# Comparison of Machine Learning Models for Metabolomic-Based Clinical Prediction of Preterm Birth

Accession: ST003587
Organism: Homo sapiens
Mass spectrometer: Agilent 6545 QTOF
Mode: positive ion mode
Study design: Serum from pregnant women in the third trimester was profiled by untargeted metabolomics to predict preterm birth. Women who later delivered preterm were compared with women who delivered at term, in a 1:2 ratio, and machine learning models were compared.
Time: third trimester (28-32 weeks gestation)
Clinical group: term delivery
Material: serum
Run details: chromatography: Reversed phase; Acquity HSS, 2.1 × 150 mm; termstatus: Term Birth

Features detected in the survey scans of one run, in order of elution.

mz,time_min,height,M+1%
618.921,11.00,1.0e3,-
354.262,11.01,5.6e2,-
619.423,11.02,6.5e2,-
409.767,11.03,6.6e2,-
355.244,11.03,4.6e2,-
795.542,11.04,1.0e3,43
485.303,11.04,5.3e2,-
409.266,11.05,1.6e3,-
340.393,11.05,5.6e2,-
501.848,11.06,1.4e3,-
605.422,11.06,5.6e2,-
505.329,11.07,6.7e2,-
600.389,11.07,5.0e2,-
327.229,11.08,1.9e3,24
599.888,11.08,1.4e3,-
597.410,11.08,6.3e2,-
502.350,11.09,8.6e2,-
596.908,11.10,9.7e2,-
283.224,11.11,3.0e3,14
327.249,11.11,5.9e2,-
485.638,11.12,5.1e2,-
599.386,11.12,2.2e3,-
694.446,11.15,6.7e2,68
482.814,11.17,1.4e3,-
691.968,11.17,4.5e2,-
480.337,11.18,6.7e2,-
470.627,11.19,4.6e2,-
361.177,11.19,2.6e3,-
482.313,11.20,3.0e3,-
751.516,11.20,9.1e2,-
578.376,11.20,5.5e2,-
479.835,11.21,1.1e3,-
362.179,11.21,5.3e2,-
574.895,11.22,1.1e3,-
483.316,11.22,4.5e2,-
366.206,11.23,6.8e2,-
575.397,11.24,6.4e2,-
313.214,11.25,4.5e2,-
577.373,11.25,2.2e3,61
672.935,11.25,5.1e2,-
349.177,11.27,1.5e3,26
672.433,11.27,9.4e2,-
441.184,11.29,5.0e2,-
190.598,11.30,5.9e2,-
211.112,11.30,9.1e2,-
385.168,11.30,8.3e2,-
439.188,11.31,1.4e3,23
460.802,11.31,1.1e3,33
467.307,11.32,9.2e2,-
509.306,11.32,6.9e2,-
555.862,11.33,1.2e3,-
375.249,11.33,6.0e2,-
507.327,11.33,5.8e2,-
463.302,11.33,5.7e2,-
457.822,11.34,7.9e2,63
419.276,11.34,5.6e2,-
321.238,11.34,4.5e2,-
555.360,11.34,2.0e3,-
460.300,11.34,1.9e3,-
467.809,11.36,5.3e2,-
391.186,11.37,1.1e3,-
552.882,11.38,1.1e3,60
647.943,11.38,5.7e2,68
650.420,11.39,1.1e3,63
556.363,11.40,4.8e2,-
361.177,11.40,2.0e3,-
649.448,11.41,6.8e2,-
707.490,11.41,5.1e2,-
121.966,11.41,4.8e2,-
533.347,11.44,1.5e3,47
605.421,11.44,7.5e2,-
479.260,11.45,9.7e2,40
305.245,11.45,5.2e2,-
327.228,11.46,2.0e3,23
723.427,11.47,2.0e3,35
321.239,11.48,1.2e3,-
561.396,11.48,9.3e2,-
853.583,11.49,4.8e2,-
303.231,11.50,8.7e2,-
325.213,11.50,1.5e3,23
517.370,11.50,8.4e2,37
628.909,11.50,7.8e2,-
531.370,11.51,5.2e2,-
625.929,11.52,5.3e2,85
512.414,11.52,4.5e2,-
628.407,11.53,8.7e2,-
530.869,11.54,7.9e2,-
233.190,11.54,5.4e2,-
473.343,11.55,9.4e2,-
438.287,11.55,7.7e2,47
201.976,11.56,4.5e2,-
429.317,11.58,9.2e2,-
297.240,11.59,8.6e2,-
606.896,11.61,7.4e2,-
385.291,11.61,4.5e2,-
511.835,11.61,7.9e2,37
512.502,11.62,1.9e3,33
509.358,11.62,4.5e2,-
603.916,11.62,6.2e2,-
606.394,11.64,1.0e3,-
604.417,11.65,4.5e2,-
425.213,11.66,5.2e2,-
511.334,11.66,1.4e3,-
416.273,11.67,5.2e2,-
508.856,11.67,7.0e2,-
311.218,11.71,4.5e2,-
493.276,11.72,4.7e2,-
584.381,11.75,9.8e2,-
581.903,11.75,6.3e2,69
297.240,11.75,2.8e3,17
341.265,11.75,9.6e2,-
679.441,11.75,5.3e2,54
111.117,11.77,5.9e2,-
199.169,11.78,8.3e2,-
332.279,11.78,6.2e2,-
486.843,11.78,5.5e2,-
584.882,11.78,5.3e2,-
489.822,11.78,4.6e2,-
496.329,11.80,7.5e2,-
489.321,11.81,9.5e2,-
496.830,11.81,4.6e2,-
305.244,11.83,5.1e2,-
657.428,11.88,4.6e2,-
562.367,11.90,7.3e2,74
559.890,11.91,4.7e2,69
335.150,11.91,7.0e2,-
473.286,11.93,4.7e2,-
466.533,11.95,8.9e2,40
467.307,11.97,5.5e2,-
124.087,11.98,1.1e3,-
105.953,11.98,8.3e2,-
355.281,11.99,1.1e3,-
311.255,11.99,1.8e3,-
564.606,11.99,8.6e2,-
350.304,12.01,5.7e2,-
619.437,12.01,5.5e2,-
305.246,12.01,5.4e2,-
541.537,12.02,7.4e2,-
509.380,12.02,7.7e2,-
489.353,12.02,7.2e2,-
460.362,12.03,1.6e3,23
327.228,12.03,1.3e3,25
531.366,12.03,4.8e2,-
459.268,12.03,2.4e3,34
226.951,12.03,1.2e3,-
326.162,12.03,6.2e2,-
540.534,12.04,2.3e3,-
575.411,12.04,8.3e2,-
90.976,12.04,7.8e2,-
140.068,12.04,6.0e2,-
537.340,12.05,4.9e2,-
485.111,12.06,7.8e2,52
111.020,12.07,6.3e2,-
526.429,12.07,4.5e2,-
531.384,12.08,8.7e2,34
507.292,12.08,7.1e2,-
540.355,12.08,4.6e2,-
100.112,12.08,1.0e3,-
487.359,12.11,8.2e2,-
443.333,12.13,1.0e3,-
121.966,12.14,6.5e2,-
399.307,12.14,5.8e2,-
518.342,12.17,5.2e2,-
134.118,12.17,1.1e3,-
103.955,12.18,1.7e3,-
123.092,12.19,1.5e3,-
441.202,12.19,8.0e2,-
385.166,12.20,2.6e3,25
329.247,12.20,1.3e3,-
373.210,12.20,1.1e3,29
333.276,12.20,6.2e2,-
314.268,12.23,2.2e3,22
311.149,12.24,7.9e2,-
352.177,12.24,1.2e3,24
525.350,12.27,5.3e2,-
525.851,12.29,4.5e2,-
98.961,12.31,1.5e3,-
520.580,12.34,5.3e2,-
305.246,12.36,1.5e3,-
429.153,12.36,7.3e2,-
349.210,12.36,8.3e2,-
508.580,12.38,4.8e2,-
100.956,12.39,5.4e2,-
180.138,12.40,4.5e2,-
99.969,12.41,9.5e2,-
145.955,12.41,1.0e3,-
143.959,12.42,2.5e3,-
186.981,12.42,1.7e3,-
140.995,12.42,7.6e2,-
114.956,12.42,4.5e2,-
75.945,12.43,5.3e2,-
116.972,12.44,1.1e3,-
139.987,12.44,8.8e2,-
243.884,12.44,5.7e2,-
438.320,12.45,4.6e2,-
118.967,12.45,4.6e2,-
682.362,12.45,2.3e3,31
376.317,12.46,5.1e2,-
659.286,12.46,1.7e3,35
405.153,12.47,1.1e3,-
568.565,12.47,7.1e2,41
341.158,12.48,6.6e2,-
727.273,12.48,4.7e2,-
140.068,12.48,1.1e3,-
463.338,12.48,8.9e2,32
489.354,12.48,7.4e2,-
90.976,12.48,7.3e2,-
557.378,12.48,5.4e2,-
513.353,12.48,5.2e2,-
535.396,12.49,1.8e3,25
340.165,12.49,7.9e2,-
559.394,12.49,5.5e2,-
274.273,12.49,6.6e2,-
437.192,12.49,6.4e2,-
561.411,12.50,5.3e2,-
266.172,12.50,4.6e2,-
509.380,12.50,1.2e3,31
531.362,12.51,4.9e2,-
487.338,12.51,5.7e2,-
381.203,12.52,6.0e2,-
453.346,12.54,7.2e2,-
100.956,12.57,5.0e2,-
284.910,12.60,4.6e2,-
350.212,12.63,1.5e3,19
130.159,12.64,4.5e2,-
243.884,12.65,5.5e2,-
363.182,12.73,1.4e3,24
535.323,12.77,4.5e2,-
469.387,12.88,1.1e3,39
535.333,12.88,4.8e2,-
491.370,12.88,2.8e3,23
514.445,12.88,6.9e2,-
521.418,12.88,4.8e2,-
431.383,12.93,1.0e3,37
582.205,12.93,4.6e2,-
584.487,12.94,5.3e2,-
397.215,12.94,8.1e2,-
408.307,12.96,3.0e3,22
250.178,12.96,6.9e2,-
559.394,12.96,5.8e2,-
605.374,12.96,5.3e2,-
583.393,12.96,1.7e3,35
513.352,12.96,1.4e3,27
537.411,12.96,9.6e2,-
489.354,12.96,8.5e2,-
541.384,12.96,5.3e2,-
90.976,12.97,1.4e3,-
586.503,12.97,1.2e3,30
216.923,12.97,7.4e2,-
294.938,12.97,6.2e2,-
607.391,12.97,3.0e3,32
266.172,12.97,7.6e2,-
675.377,12.97,5.8e2,-
158.964,12.98,1.7e3,-
515.369,12.98,9.0e2,34
140.068,12.98,8.4e2,-
437.192,12.98,7.1e2,-
430.912,12.98,4.7e2,-
107.966,12.98,5.1e2,-
395.219,12.99,2.0e3,-
243.941,13.01,8.3e2,-
396.222,13.02,4.6e2,-
514.445,13.05,6.6e2,-
98.961,13.07,5.6e2,-
143.959,13.07,1.2e3,-
145.955,13.07,5.3e2,-
708.510,13.08,4.5e2,-
406.328,13.10,1.4e3,-
381.212,13.10,4.5e2,-
491.370,13.12,2.3e3,-
380.208,13.12,2.1e3,-
535.395,13.12,9.4e2,34
607.390,13.12,8.5e2,36
140.068,13.12,8.4e2,-
382.204,13.13,8.1e2,35
558.471,13.14,4.8e2,-
586.503,13.14,1.1e3,31
339.181,13.14,7.5e2,-
563.427,13.39,5.2e2,-
414.326,13.53,4.8e2,-
146.980,13.70,3.0e3,-
224.164,13.79,5.8e2,-
117.960,13.84,4.5e2,-
365.135,13.87,9.7e2,-
494.565,13.90,5.4e2,-
617.473,14.07,8.8e2,44
519.401,14.07,1.4e3,32
460.269,14.07,5.6e2,-
708.509,14.08,4.9e2,-
542.477,14.08,9.1e2,-
382.224,14.08,5.7e2,-
522.596,14.15,1.0e3,-
121.966,14.15,5.4e2,-
122.096,14.19,4.8e2,-
551.631,14.28,5.3e2,-
103.955,14.33,1.6e3,-
436.341,14.40,6.9e2,-
413.265,14.40,1.8e3,22
393.296,14.47,1.1e3,-
629.233,14.54,6.4e2,43
585.269,14.55,3.1e3,-
584.261,14.55,5.3e2,-
586.272,14.57,8.9e2,-
299.139,14.57,6.1e2,-
105.953,14.61,7.6e2,-
338.341,14.67,2.1e3,31
142.991,14.71,1.2e3,-
125.972,14.72,5.7e2,-
79.997,14.72,4.7e2,-
91.008,14.72,2.0e3,-
133.930,14.72,1.2e3,-
84.945,14.72,8.9e2,-
101.964,14.73,1.4e3,-
118.967,14.73,1.4e3,-
77.940,14.73,1.2e3,-
70.991,14.73,1.0e3,-
187.983,14.73,6.8e2,-
244.885,14.73,6.8e2,-
78.999,14.74,1.2e3,-
162.945,14.74,5.2e2,-
174.956,14.75,8.6e2,-
117.979,14.75,8.2e2,-
102.955,14.75,6.7e2,-
284.910,14.75,3.3e3,17
100.956,14.75,2.9e3,-
188.978,14.75,8.7e2,-
135.926,14.75,7.6e2,-
138.980,14.75,5.1e2,-
252.973,14.75,5.0e2,-
114.956,14.76,2.5e3,-
92.503,14.76,1.4e3,-
92.006,14.76,9.9e2,-
93.956,14.76,5.7e2,-
75.945,14.76,3.1e3,-
69.994,14.76,2.5e3,-
245.880,14.76,1.6e3,-
203.971,14.77,2.3e3,-
117.959,14.77,2.2e3,-
176.953,14.77,5.7e2,-
74.938,14.77,4.8e2,-
160.949,14.77,1.6e3,-
141.983,14.77,1.3e3,-
126.967,14.77,1.1e3,-
111.020,14.77,1.0e3,-
116.952,14.78,1.0e3,-
112.018,14.78,5.3e2,-
423.250,14.81,4.8e2,-
299.258,14.82,7.1e2,-
281.247,14.82,1.1e3,-
317.268,14.88,6.7e2,-
824.768,14.88,5.2e2,53
614.534,14.90,4.6e2,-
653.427,14.91,1.6e3,-
619.489,14.91,1.3e3,43
655.424,14.91,5.2e2,-
654.430,14.93,4.9e2,-
90.507,15.05,1.2e3,-
829.722,15.06,7.0e2,-
